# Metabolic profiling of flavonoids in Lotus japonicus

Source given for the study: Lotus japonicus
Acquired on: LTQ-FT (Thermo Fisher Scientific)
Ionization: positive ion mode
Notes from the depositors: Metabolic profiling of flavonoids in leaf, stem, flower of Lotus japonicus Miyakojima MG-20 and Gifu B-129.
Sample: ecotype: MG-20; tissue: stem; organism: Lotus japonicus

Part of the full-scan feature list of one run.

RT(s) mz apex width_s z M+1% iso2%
230 562.334 1.2e4 40 1 32 -
230 562.849 6.3e3 40 - - -
230 551.336 3.9e3 40 - - -
234 1103.662 7.5e3 60 - - -
234 812.991 5.6e3 52 - - -
234 223.528 5.3e3 28 - - -
234 270.308 4.4e3 40 - - -
238 1126.644 5.2e3 28 - - -
242 814.988 1.0e4 69 - - -
242 562.844 9.5e3 64 - - -
242 816.985 8.8e3 120 - - -
242 252.217 5.9e3 76 - - -
250 540.947 8.0e3 24 - - -
250 405.709 4.8e3 44 - - -
258 224.186 7.8e3 40 - - -
258 367.229 5.4e3 56 - - -
262 405.208 1.3e4 28 2 33 -
262 207.159 5.8e3 52 - - -
262 270.141 5.1e3 80 - - -
262 367.236 3.6e3 76 - - -
262 1123.515 2.7e3 20 - - -
266 391.285 7.8e3 60 - - -
266 236.184 4.3e3 24 - - -
274 623.931 1.3e4 28 - - -
274 812.421 6.4e3 52 - - -
274 1139.652 6.2e3 36 - - -
278 235.181 1.8e4 36 - - -
286 296.970 2.5e4 15 - - -
290 265.015 2.3e4 30 - - -
294 410.951 1.7e4 33 - - -
297 1186.654 2.4e4 18 - - -
301 611.288 1.9e4 57 - - -
301 257.977 1.8e4 29 - - -
301 305.141 9.4e3 26 - - -
301 208.038 8.6e3 26 - - -
308 317.181 2.6e4 25 - - -
308 273.954 1.2e4 30 - - -
315 213.017 1.4e4 29 - - -
315 304.642 1.3e4 76 - - -
319 426.929 2.5e4 32 - - -
319 276.948 2.2e4 14 - - -
326 378.035 2.2e4 16 - - -
335 245.115 8.2e3 23 - - -
342 569.828 2.3e4 23 2 68 -
350 249.206 2.7e4 12 - - -
358 304.639 8.7e3 50 2 42 -
358 249.037 6.6e3 17 - - -
362 705.186 2.1e4 13 - - -
365 219.027 2.1e4 13 - - -
367 325.113 2.8e4 18 - - -
371 1123.604 7.8e3 13 - - -
375 380.032 1.6e4 65 - - -
382 365.098 1.7e4 18 - - -
382 490.169 7.7e3 35 - - -
386 352.107 2.4e4 14 - - -
386 353.608 1.5e4 18 - - -
386 352.104 1.0e4 18 - - -
386 569.813 4.6e3 26 - - -
390 362.097 2.3e4 22 - - -
390 753.215 2.2e4 22 - - -
390 437.637 2.0e4 14 - - -
390 533.146 1.6e4 18 - - -
390 378.030 1.2e4 77 - - -
393 765.182 1.7e4 18 - - -
400 287.162 1.4e4 18 - - -
400 266.233 1.3e4 36 - - -
400 474.124 1.1e4 15 - - -
404 821.197 1.5e4 15 - - -
404 247.042 1.3e4 22 - - -
408 805.223 2.3e4 18 - - -
408 605.125 1.9e4 15 - - -
408 1139.576 4.6e3 22 - - -
411 294.264 1.3e4 45 - - -
411 811.920 1.3e4 129 - - -
411 562.850 7.4e3 41 - - -
411 405.208 6.8e3 52 - - -
415 304.641 1.5e4 33 2 50 -
415 263.016 1.3e4 22 - - -
419 527.159 2.3e4 15 - - -
419 569.827 2.1e4 182 - - -
419 1140.612 1.8e4 208 1 39 -
419 235.180 1.8e4 30 - - -
419 405.458 6.1e3 68 - - -
423 569.835 1.5e4 26 - - -
423 821.907 9.3e3 30 - - -
426 405.209 1.0e4 19 - - -
430 1139.609 2.4e4 187 - - -
430 366.285 2.0e4 15 - - -
434 1142.660 1.8e4 56 - - -
434 374.565 1.1e4 194 3 74 -
434 374.561 9.8e3 217 3 80 -
434 569.819 7.9e3 176 - - -
434 280.920 5.5e3 84 - - -
438 235.181 2.4e4 74 - - -
438 812.992 1.3e4 31 - - -
438 550.842 9.4e3 128 - - -
438 348.024 9.4e3 15 - - -
438 374.895 6.6e3 56 - - -
438 811.397 6.1e3 38 - - -
442 379.039 1.5e4 93 - - -
